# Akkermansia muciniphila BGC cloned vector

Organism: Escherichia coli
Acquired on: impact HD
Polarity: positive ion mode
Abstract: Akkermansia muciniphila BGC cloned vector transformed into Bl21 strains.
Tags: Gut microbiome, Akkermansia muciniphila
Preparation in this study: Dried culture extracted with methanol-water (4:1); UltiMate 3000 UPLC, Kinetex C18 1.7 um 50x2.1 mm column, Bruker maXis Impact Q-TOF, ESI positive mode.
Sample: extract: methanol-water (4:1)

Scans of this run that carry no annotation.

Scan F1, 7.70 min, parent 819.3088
+++, over 25%: 819.306
++, 5 to 25%: 99.081 115.075 117.092 157.122 175.134 186.125 233.176 816.055 816.303

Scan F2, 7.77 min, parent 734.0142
+++, over 25%: 117.092 175.133 380.249 467.310 547.363 554.369 583.391 731.746 732.007 732.254

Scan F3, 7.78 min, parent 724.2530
+++, over 25%: 724.248
++, 5 to 25%: 117.092 175.133 186.124 233.175 409.269 525.351 554.376 720.745 720.998

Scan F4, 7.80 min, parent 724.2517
+++, over 25%: 724.247
++, 5 to 25%: 117.091 175.132 409.267 438.291 467.310 525.352 554.373 720.745 721.244

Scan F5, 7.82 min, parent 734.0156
+++, over 25%: 117.091 175.132 409.268 467.306 554.372 731.493 731.748 732.001 732.249 732.503

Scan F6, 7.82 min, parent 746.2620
+++, over 25%: 746.261
++, 5 to 25%: 108.086 115.077 117.092 175.132 186.124 233.176 409.265 467.312 641.935

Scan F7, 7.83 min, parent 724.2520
+++, over 25%: 724.248
++, 5 to 25%: 108.086 117.091 166.129 175.133 233.175 467.313 496.330 525.348 720.742

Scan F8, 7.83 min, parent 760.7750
+++, over 25%: 760.770
++, 5 to 25%: 108.087 115.076 117.093 175.135 186.124 233.175 757.265 757.520 758.017

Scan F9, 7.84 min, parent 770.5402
+++, over 25%: 117.091 175.132 186.124 467.309 525.348 768.028 768.280 768.526 768.777 769.027

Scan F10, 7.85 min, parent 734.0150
+++, over 25%: 117.091 175.134 409.270 431.283 489.317 496.330 525.349 554.372 731.751 732.002

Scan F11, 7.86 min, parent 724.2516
+++, over 25%: 724.247
++, 5 to 25%: 117.091 175.132 186.125 409.268 467.307 525.351 583.395 720.994 721.243

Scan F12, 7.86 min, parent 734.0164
+++, over 25%: 117.090 409.267 438.289 467.310 496.328 554.371 731.502 731.751 732.001 732.256

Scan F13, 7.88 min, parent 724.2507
+++, over 25%: 724.247
++, 5 to 25%: 117.091 175.133 409.268 525.352 720.994
+, up to 5%: 233.175 496.329 720.742 721.239

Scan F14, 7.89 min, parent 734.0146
+++, over 25%: 117.093 175.134 409.269 438.288 525.351 554.367 731.495 731.754 732.003 732.249

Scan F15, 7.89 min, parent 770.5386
+++, over 25%: 117.091 175.133 409.265 467.306 496.329 554.373 768.021 768.273 768.526 768.777

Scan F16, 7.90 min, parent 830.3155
+++, over 25%: 830.315
++, 5 to 25%: 87.045 117.092 157.120 175.133 233.177 467.313 612.413 679.457 826.809

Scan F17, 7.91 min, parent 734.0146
+++, over 25%: 117.092 438.287 496.330 525.353 554.371 583.399 731.501 731.751 732.000 732.249

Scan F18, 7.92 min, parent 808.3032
+++, over 25%: 808.301
++, 5 to 25%: 117.091 157.122 175.133 233.176 804.553 804.801 805.049 805.299 805.539

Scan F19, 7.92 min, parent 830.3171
+++, over 25%: 830.314
++, 5 to 25%: 115.076 117.091 157.123 175.133 438.285 489.318 670.454 826.816 827.059

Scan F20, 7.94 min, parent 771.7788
+++, over 25%: 771.779
+, up to 5%: 117.092 157.124 175.133 233.176 554.372 641.435 768.273 768.519 768.776

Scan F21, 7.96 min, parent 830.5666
+++, over 25%: 830.567
++, 5 to 25%: 108.088 117.092 157.123 175.134 496.329 525.352 554.375 808.551 827.313

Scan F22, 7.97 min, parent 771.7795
+++, over 25%: 771.779
+, up to 5%: 117.092 409.269 438.285 467.308 496.328 768.273 768.526 768.771 769.029

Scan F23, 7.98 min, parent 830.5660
+++, over 25%: 830.565
++, 5 to 25%: 99.080 115.074 117.093 157.122 175.132 233.174 244.169 554.370 826.809

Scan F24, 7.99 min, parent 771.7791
+++, over 25%: 771.779
+, up to 5%: 117.090 157.123 175.132 233.175 467.308 525.356 768.274 768.524 768.775

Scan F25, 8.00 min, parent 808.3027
+++, over 25%: 808.302
++, 5 to 25%: 99.080 117.092 157.122 175.133 233.177 804.804 805.045 805.300 805.554

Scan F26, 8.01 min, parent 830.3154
+++, over 25%: 830.314
++, 5 to 25%: 117.091 175.133 467.306 496.331 679.449 826.563 827.069 827.311
+, up to 5%: 446.286

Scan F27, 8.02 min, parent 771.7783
+++, over 25%: 771.779
+, up to 5%: 117.092 175.133 233.175 438.289 496.327 554.369 768.270 768.526 768.776

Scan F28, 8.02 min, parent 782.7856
+++, over 25%: 782.785
++, 5 to 25%: 175.134 779.528
+, up to 5%: 117.092 186.126 409.267 467.305 496.333 761.022 779.781

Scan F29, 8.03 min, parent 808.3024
+++, over 25%: 808.301
++, 5 to 25%: 115.074 117.091 175.133 186.126 804.797 805.049 805.299 805.552
+, up to 5%: 805.800

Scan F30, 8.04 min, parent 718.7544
+++, over 25%: 117.090 380.249 409.268 415.940 435.290 438.287 454.971 496.329 525.352 554.371

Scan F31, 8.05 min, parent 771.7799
+++, over 25%: 771.779
+, up to 5%: 117.092 175.133 467.309 554.373 583.397 768.272 768.526 768.775 769.024

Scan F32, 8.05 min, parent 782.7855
+++, over 25%: 782.785
++, 5 to 25%: 175.134 779.531
+, up to 5%: 117.092 157.123 409.270 554.374 760.766 779.286 779.781

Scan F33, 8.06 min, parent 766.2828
+++, over 25%: 99.080 157.124 175.133 438.291 440.954 460.303 479.315 496.333 498.661 583.392

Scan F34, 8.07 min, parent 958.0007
+++, over 25%: 958.000
+, up to 5%: 117.092 175.132 409.269 438.289 467.308 583.395 612.413 612.919 641.437

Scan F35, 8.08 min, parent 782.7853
+++, over 25%: 782.785
+, up to 5%: 117.092 175.135 438.285 583.397 583.890 771.774 779.281 779.535 779.782

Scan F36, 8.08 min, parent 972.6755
+++, over 25%: 972.678
++, 5 to 25%: 157.124
+, up to 5%: 99.082 117.092 175.133 409.268 438.288 467.314 583.389 605.404

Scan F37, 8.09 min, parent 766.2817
+++, over 25%: 117.091 157.122 186.125 409.266 415.940 438.287 459.970 473.984 764.523 764.775

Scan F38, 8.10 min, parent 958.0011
+++, over 25%: 958.000
+, up to 5%: 117.093 157.121 175.133 409.270 467.306 496.330 525.351 554.875 612.419

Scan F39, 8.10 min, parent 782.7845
+++, over 25%: 782.784
+, up to 5%: 117.091 233.175 438.292 467.309 496.329 525.351 583.402 583.891 779.530

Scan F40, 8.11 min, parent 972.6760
+++, over 25%: 972.675
+, up to 5%: 99.083 117.092 175.133 467.308 489.324 525.355 583.398 612.420 641.934

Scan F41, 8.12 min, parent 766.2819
+++, over 25%: 117.091 186.124 233.175 313.200 409.269 438.288 459.966 460.299 591.392 612.413

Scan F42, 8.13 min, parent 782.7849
+++, over 25%: 782.785
+, up to 5%: 117.092 157.121 467.311 525.352 612.416 641.938 779.279 779.530 779.781

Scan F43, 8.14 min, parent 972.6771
+++, over 25%: 972.676
+, up to 5%: 117.092 175.133 409.269 467.307 496.333 525.354 554.369 641.439 670.459

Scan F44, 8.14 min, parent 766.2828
+++, over 25%: 117.090 157.123 175.132 380.245 409.268 518.344 583.397 724.251 764.518 764.769

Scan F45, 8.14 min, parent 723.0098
+++, over 25%: 438.289 467.312 525.355 554.375 583.391 720.497 720.745 720.996 721.245 721.492

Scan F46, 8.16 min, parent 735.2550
+++, over 25%: 735.255
+, up to 5%: 233.175 380.246 409.267 467.311 496.333 554.371 583.891 731.750 732.005

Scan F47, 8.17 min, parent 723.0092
+++, over 25%: 117.091 409.268 467.309 496.331 554.370 720.493 720.742 720.996 721.244 721.495

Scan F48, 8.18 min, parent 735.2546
+++, over 25%: 735.254
+, up to 5%: 117.092 409.268 467.314 496.326 525.353 554.378 641.436 731.751 732.000

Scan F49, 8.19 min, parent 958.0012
+++, over 25%: 958.000
+, up to 5%: 175.134 409.269 438.288 467.306 496.332 496.833 525.349 554.372 641.436

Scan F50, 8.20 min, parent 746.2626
+++, over 25%: 746.260
++, 5 to 25%: 117.092 175.133 380.246 409.269 467.310 489.320 583.397 724.499 742.765

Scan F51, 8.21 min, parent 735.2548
+++, over 25%: 735.255
+, up to 5%: 380.245 438.285 460.302 496.330 525.350 554.374 583.392 732.004 732.248

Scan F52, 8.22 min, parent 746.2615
+++, over 25%: 746.262
++, 5 to 25%: 175.132 233.174 438.288 496.329 554.373 554.872 724.001 724.497 743.004

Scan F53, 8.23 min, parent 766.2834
+++, over 25%: 117.092 175.134 186.124 233.175 438.289 467.307 498.659 525.351 724.498 764.770

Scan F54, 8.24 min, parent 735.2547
+++, over 25%: 735.254
+, up to 5%: 175.133 409.268 438.287 467.310 554.371 670.458 731.748 732.005 732.246

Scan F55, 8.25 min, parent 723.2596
+++, over 25%: 380.246 409.269 467.310 554.370 583.390 720.495 720.744 720.994 721.245 721.498

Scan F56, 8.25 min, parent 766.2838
+++, over 25%: 117.091 175.133 409.266 438.285 459.966 474.317 479.313 764.270 764.524 764.774

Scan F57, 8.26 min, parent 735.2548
+++, over 25%: 735.255
+, up to 5%: 467.308 489.319 496.333 525.351 583.390 612.911 731.751 731.998 732.250

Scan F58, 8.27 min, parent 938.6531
+++, over 25%: 938.653
++, 5 to 25%: 175.132 233.174 467.308 525.350 641.435
+, up to 5%: 438.293 496.330 583.390 795.543

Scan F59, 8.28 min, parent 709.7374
+++, over 25%: 709.738
++, 5 to 25%: 175.134 409.263 438.288 447.295 467.307 496.335 525.348 554.375 583.391

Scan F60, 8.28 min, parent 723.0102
+++, over 25%: 438.287 467.311 525.346 554.368 583.393 720.491 720.744 720.996 721.249 721.500
